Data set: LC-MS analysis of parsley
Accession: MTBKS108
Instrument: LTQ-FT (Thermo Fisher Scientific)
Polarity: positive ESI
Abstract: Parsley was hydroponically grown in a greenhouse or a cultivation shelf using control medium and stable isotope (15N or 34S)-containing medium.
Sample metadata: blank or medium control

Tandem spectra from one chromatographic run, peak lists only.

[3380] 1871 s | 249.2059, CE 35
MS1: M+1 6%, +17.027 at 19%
172.8698:999 114.9664:326 231.1256:150 116.9500:148 174.9429:96 100.8643:69 203.0481:56 193.0388:52

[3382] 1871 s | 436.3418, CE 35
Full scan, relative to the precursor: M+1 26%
392.0631:999 391.0756:333 148.9840:60 428.0417:59 401.1922:56 394.1238:56 231.0600:51 396.3096:43

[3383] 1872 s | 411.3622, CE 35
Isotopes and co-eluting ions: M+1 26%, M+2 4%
393.4102:999 157.1364:212 253.1426:120 285.0573:109 383.3799:88 189.2053:77 271.2256:76 175.0149:74 369.1901:67 239.2591:49 151.0667:45

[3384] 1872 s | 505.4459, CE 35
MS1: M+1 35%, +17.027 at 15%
483.3056:999 489.4016:807 487.0302:766 436.2944:596 311.0704:535 396.7759:453 474.6963:365 463.9044:348 467.2030:336 446.8297:308 239.2509:252 313.1922:250

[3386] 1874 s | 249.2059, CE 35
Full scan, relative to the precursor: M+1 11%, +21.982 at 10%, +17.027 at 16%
173.0208:999 114.9278:337 231.0516:109 116.9552:71 175.0430:43

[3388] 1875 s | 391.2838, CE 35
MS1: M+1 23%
148.9836:999 149.9894:584 279.8181:390 167.8882:292 374.2642:256 347.1271:196 375.3859:157 304.2455:94 166.8965:94 349.2930:72 276.0634:62 368.9666:62 243.2136:51

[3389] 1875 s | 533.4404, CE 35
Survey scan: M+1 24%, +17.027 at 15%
515.1107:999 517.2203:792 512.8879:722 523.6812:674 427.1765:641 341.3948:638 505.3223:445 515.7914:444 453.1484:369

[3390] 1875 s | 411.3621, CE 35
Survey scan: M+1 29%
393.4177:999 369.8479:353 177.0653:353 275.3080:338 313.3823:336 225.0602:238 163.0240:209 157.1074:183 203.2495:179 271.2856:144 375.3819:135 257.2396:118 201.0071:110 149.1184:109 184.8744:109 255.2932:109 125.0460:108 211.0718:101

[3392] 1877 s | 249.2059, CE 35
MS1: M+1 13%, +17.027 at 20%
173.0130:999 114.8781:280 231.0432:166 116.9224:144 174.9825:86 203.1074:60

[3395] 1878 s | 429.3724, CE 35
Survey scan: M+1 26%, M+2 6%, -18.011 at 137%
411.4360:999 315.3439:193 235.1646:174 309.2892:110 193.2335:80 233.1577:80 171.0479:75 373.1864:72 383.2215:67 417.1938:67 269.0062:55 275.0999:55 303.3149:52 339.3625:50 289.3423:50 316.3258:46 130.1254:46 189.1299:46

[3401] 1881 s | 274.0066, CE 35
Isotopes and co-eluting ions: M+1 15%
232.9008:999 256.2176:825 255.1602:729 257.1714:287 227.9943:191 250.9933:161 199.7780:151 225.0214:141 217.1366:141 246.2982:141 212.8937:140 172.0117:124 242.8934:102 188.8785:102 200.8314:93 151.9855:93 162.9609:73

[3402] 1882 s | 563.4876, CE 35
255.0144:999 517.2991:941 554.4191:726 305.0350:681 505.5816:648 522.2438:648 325.3977:647 456.4267:413

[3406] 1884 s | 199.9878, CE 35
158.9106:999 181.9964:54

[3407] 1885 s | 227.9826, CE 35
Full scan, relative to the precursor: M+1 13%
186.9161:999 210.1365:57 209.1443:42

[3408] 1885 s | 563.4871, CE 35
369.3829:999 545.4542:972 546.3510:860 371.2350:833 518.9433:813 504.1433:767 521.7426:719 312.7874:626 516.9803:581 453.8839:533 341.2053:442 219.2676:397

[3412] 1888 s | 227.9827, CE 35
186.9491:999 210.0829:54

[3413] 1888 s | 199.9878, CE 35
158.9128:999 182.0490:67

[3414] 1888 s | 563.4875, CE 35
519.6629:999 255.0912:378 371.0292:323 403.1040:257 427.7435:234 526.9631:234 518.2541:212

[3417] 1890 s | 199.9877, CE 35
158.9118:999

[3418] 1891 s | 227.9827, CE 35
186.9072:999 209.1902:80 210.0131:51

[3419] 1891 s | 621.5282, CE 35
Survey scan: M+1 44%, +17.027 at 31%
333.1097:999 272.2838:808 576.0353:629 563.3658:536 593.3788:351

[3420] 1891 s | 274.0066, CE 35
256.1509:999 255.2546:787 232.8172:682 229.1637:234 213.0288:219 245.2072:219 218.1371:167 257.0790:127 200.9366:107 252.9684:97 171.1634:97 124.9782:87

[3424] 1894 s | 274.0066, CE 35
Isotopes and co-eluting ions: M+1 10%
232.9320:999 256.1786:754 255.1007:729 257.2809:260 217.0374:216 234.0351:188 96.9924:135 109.0800:135 205.1261:124 258.0536:124 242.1863:114 230.2332:103 251.1140:93

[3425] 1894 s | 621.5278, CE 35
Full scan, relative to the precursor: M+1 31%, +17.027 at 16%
604.5341:999 334.8063:612 439.6873:610 612.5034:576 383.6691:541 475.1218:538 313.1777:502 255.1982:465 322.0860:429 587.2814:392 297.0509:244

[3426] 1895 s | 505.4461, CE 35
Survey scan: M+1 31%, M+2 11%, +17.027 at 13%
313.1942:999 492.7609:547 486.8315:508 435.2365:474 488.4682:463 463.9975:352 469.7152:350 255.1835:297 407.1649:296 189.2388:296 389.1999:268 478.3761:224 459.7261:188

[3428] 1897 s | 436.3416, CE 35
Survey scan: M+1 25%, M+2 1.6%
391.1147:999

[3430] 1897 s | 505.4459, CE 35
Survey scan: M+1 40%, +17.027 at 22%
311.6625:999 313.3358:913 254.9795:736 481.1194:684 432.4277:462 312.6895:381 488.8383:380 447.2798:352 460.2174:352 487.0578:333 464.3641:325 310.6611:188

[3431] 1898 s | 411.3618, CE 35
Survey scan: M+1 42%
393.3657:999 310.1608:201 369.9861:181 295.2766:64 127.8261:61 267.3338:60 137.0494:59 171.0418:59 201.1587:54 336.2422:54 379.1480:54 198.0885:51 163.0336:45

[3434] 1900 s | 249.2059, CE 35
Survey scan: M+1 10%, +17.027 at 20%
172.9738:999 114.9556:264 231.0159:144 116.8992:94 175.0308:72 100.8784:55

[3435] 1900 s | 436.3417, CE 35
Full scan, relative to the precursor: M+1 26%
392.2391:999 391.4826:560 419.2830:155 261.0863:76 379.8011:74 396.2161:73 283.3419:60 281.1594:43 142.0235:43 291.2271:43

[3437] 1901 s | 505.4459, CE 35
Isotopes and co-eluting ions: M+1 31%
313.2064:999 475.4378:634 435.6609:245 290.9536:244 254.9504:225 338.3504:206 464.2190:205 361.4445:187 311.1110:187

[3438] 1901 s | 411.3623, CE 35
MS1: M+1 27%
393.4400:999 175.0939:307 382.7603:110 156.8542:97 170.9027:93 298.2916:85 135.1774:84 163.0366:77 161.1476:69 379.9685:69 387.7044:65 325.2525:61 145.1101:57 369.8901:57 376.1466:53 211.0094:53 366.6949:52 177.0990:48

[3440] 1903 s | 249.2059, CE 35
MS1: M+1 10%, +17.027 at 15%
172.9755:999 114.9313:183 230.9911:89 116.9048:87 175.0005:82 100.9187:50 192.9753:50 202.8849:49

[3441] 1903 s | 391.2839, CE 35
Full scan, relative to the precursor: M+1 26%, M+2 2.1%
148.9103:999 279.9055:216 353.3949:164 149.9059:155 168.0051:122 374.3935:106 278.8984:102 347.0830:98 272.2323:76 166.9893:65 215.1378:45 375.0309:42

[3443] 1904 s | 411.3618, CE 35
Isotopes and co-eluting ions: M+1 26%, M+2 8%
393.4470:999 295.2563:582 157.0286:478 313.2607:300 299.3431:274 392.7283:244 189.1560:236 128.0767:186 191.0359:176 174.8480:154 239.1689:140 230.7664:138 370.8218:138 251.9650:129 177.0355:129 275.7333:121 149.0594:121 398.3174:113

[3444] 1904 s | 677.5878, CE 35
552.2105:999 665.1700:846 311.1752:695 677.5836:652 618.9476:612 233.1379:612 631.4229:534 427.3892:456 425.8383:418

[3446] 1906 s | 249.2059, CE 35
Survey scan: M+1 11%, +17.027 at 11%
173.0042:999 114.9187:229 116.9270:147 231.0620:126 100.8978:90 205.1115:46

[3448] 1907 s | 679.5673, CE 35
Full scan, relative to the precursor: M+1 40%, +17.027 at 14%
660.7945:999 250.3137:583 221.2145:581

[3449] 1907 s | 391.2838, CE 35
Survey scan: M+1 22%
148.9788:999 280.0283:565 149.9569:543 320.3676:283 374.3298:211 347.2710:168 383.0869:127 226.2039:127 278.8871:113 334.1485:106 380.3257:95 168.1024:91 276.1370:84 166.8795:77 304.1207:70

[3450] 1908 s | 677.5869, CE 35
369.2262:999 660.8934:501 649.2313:349 307.3691:272

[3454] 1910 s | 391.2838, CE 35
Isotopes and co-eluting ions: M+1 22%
148.9513:999 150.0334:537 374.3137:290 365.2032:132 166.8326:108 280.0902:100 332.4099:77 228.2508:72 347.2809:68 347.9503:63 167.8192:54 369.9158:54 304.7582:50

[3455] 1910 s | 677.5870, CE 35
658.9702:999 369.2950:378 641.3987:196

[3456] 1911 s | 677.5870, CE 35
633.9023:999 643.9891:946 507.2030:785 397.1429:731 547.1293:516

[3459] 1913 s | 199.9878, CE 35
158.8272:999 182.0441:97 96.9383:44 171.1106:43

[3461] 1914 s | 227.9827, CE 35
186.9393:999

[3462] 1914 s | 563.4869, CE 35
312.9453:999 324.7249:350 544.9323:296 546.4415:199 527.8548:186 535.3156:131 448.3646:130 232.2925:119 541.0938:97 542.4753:87

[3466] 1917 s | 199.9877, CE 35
182.0401:999 111.0503:428 98.0366:331 97.0479:313 79.9278:204 128.0614:182 93.9286:172 102.9984:161 176.9150:152 181.1618:150 125.0301:138 184.0880:106 113.9790:95 171.9565:94 112.0218:84

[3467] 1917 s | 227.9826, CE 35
186.9551:999 209.0512:74 210.1340:60

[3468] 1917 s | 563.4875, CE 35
313.1853:999 540.6600:678 421.7485:505 291.1337:500 535.1905:362 516.7838:361 309.2626:305 544.9974:275 324.9419:247 335.1094:247 341.3183:247 505.1559:246

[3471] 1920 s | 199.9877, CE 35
158.8449:999

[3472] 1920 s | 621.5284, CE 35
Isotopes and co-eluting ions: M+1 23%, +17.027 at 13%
313.2842:999 255.2994:591 602.7961:463 615.2896:433 270.8566:385 447.5486:357 612.9114:343 383.0511:227 604.3987:227 483.3427:226 273.1173:226 574.7078:226

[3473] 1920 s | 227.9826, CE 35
186.9108:999 210.1999:84 209.2316:44

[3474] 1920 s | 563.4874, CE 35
545.3762:999 544.6291:554 517.8602:433 324.7168:399 175.0882:369 527.1013:305 371.1680:304 534.8789:241

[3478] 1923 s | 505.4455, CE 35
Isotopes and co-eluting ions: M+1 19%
312.9720:999 496.7845:471 488.1867:383 415.6801:303 458.7011:290 493.3197:283 485.2099:249 355.2256:177 311.3081:161 424.9243:160 213.0740:159

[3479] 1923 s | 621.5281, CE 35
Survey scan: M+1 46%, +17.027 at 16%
255.0951:999 595.9379:907 604.2272:660 313.2554:420 593.6793:357

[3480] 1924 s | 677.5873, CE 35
446.1014:999 309.3615:989 661.7630:828 210.1939:781 313.3735:426 660.7353:381 662.3794:380

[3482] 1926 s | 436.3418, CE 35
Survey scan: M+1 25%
391.0780:999

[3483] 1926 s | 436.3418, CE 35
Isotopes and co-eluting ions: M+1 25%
392.1329:999 391.2122:419 419.1596:213 283.1477:163 394.7705:88 302.0828:84 267.2427:64 287.1404:56

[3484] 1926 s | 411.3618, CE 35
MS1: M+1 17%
393.3987:999 369.7654:218 383.3642:205 157.0344:176 295.2618:139 163.0488:122 171.1566:107 253.1112:103 128.0855:89 365.2455:83 147.0839:76 187.1343:71 247.1346:70 215.1288:69 128.8594:61 191.2468:56 243.2383:52 283.2307:52

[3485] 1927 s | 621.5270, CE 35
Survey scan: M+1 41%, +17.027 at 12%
512.8091:999 313.0714:879 509.1146:622 593.9469:590 383.7024:438 614.7972:437 565.4188:363 371.2318:362
